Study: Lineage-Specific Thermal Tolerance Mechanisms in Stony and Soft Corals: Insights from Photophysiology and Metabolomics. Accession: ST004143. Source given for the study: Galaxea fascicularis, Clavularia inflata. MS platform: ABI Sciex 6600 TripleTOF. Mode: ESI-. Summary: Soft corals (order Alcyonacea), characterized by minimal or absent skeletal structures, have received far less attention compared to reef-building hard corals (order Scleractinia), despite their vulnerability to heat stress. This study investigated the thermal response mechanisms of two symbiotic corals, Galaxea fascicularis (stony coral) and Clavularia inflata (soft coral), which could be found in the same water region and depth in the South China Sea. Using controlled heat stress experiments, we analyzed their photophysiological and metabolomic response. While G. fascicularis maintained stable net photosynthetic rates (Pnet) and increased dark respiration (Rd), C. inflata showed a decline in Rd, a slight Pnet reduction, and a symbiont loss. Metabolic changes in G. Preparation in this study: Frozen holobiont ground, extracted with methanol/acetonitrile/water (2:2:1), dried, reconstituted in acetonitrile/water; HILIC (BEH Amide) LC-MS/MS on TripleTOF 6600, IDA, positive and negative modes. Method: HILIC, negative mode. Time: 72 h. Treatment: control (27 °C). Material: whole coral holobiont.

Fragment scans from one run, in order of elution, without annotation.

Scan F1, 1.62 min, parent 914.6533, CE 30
{"m_z": [75.0074, 75.0157, 103.0049, 722.5129, 810.5749, 810.6038, 810.6474, 810.6832, 864.6301, 914.6591], "h": [11, 25, 125, 52, 37, 83, 959, 138, 57, 999]}

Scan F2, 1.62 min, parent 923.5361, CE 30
{"m_z": [775.4911, 810.6268, 819.5349, 891.4963, 891.5222, 923.5410], "h": [43, 30, 74, 108, 46, 999]}

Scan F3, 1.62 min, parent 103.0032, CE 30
{"m_z": [44.9982], "h": [999]}

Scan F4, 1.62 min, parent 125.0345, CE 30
{"m_z": [41.9996, 61.9903, 62.9849, 81.9507], "h": [986, 569, 242, 999]}

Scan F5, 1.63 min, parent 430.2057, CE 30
{"m_z": [61.8005, 61.9873, 430.2030], "h": [32, 999, 342]}

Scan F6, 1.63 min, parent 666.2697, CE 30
{"m_z": [448.2167, 462.2270, 536.2206, 580.2622, 598.2684], "h": [283, 115, 186, 999, 753]}

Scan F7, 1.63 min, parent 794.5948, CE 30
{"m_z": [301.2088, 331.2659, 614.5341, 632.5554, 782.5961], "h": [186, 520, 266, 449, 999]}

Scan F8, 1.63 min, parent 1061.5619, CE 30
{"m_z": [75.0103, 103.0020, 397.1319, 681.3464, 699.3333, 810.6035, 810.6580, 957.5544, 957.5770, 1061.5522], "h": [83, 215, 79, 104, 192, 122, 442, 113, 41, 999]}

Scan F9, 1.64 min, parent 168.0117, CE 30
{"m_z": [61.9894], "h": [999]}

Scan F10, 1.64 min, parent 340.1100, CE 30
{"m_z": [54.0364, 61.9908, 248.9788], "h": [999, 494, 990]}

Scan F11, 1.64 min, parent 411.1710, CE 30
{"m_z": [169.0873, 267.1433], "h": [999, 63]}

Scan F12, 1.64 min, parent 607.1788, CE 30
{"m_z": [227.2016, 387.2530, 509.1888, 531.1608], "h": [34, 15, 34, 999]}
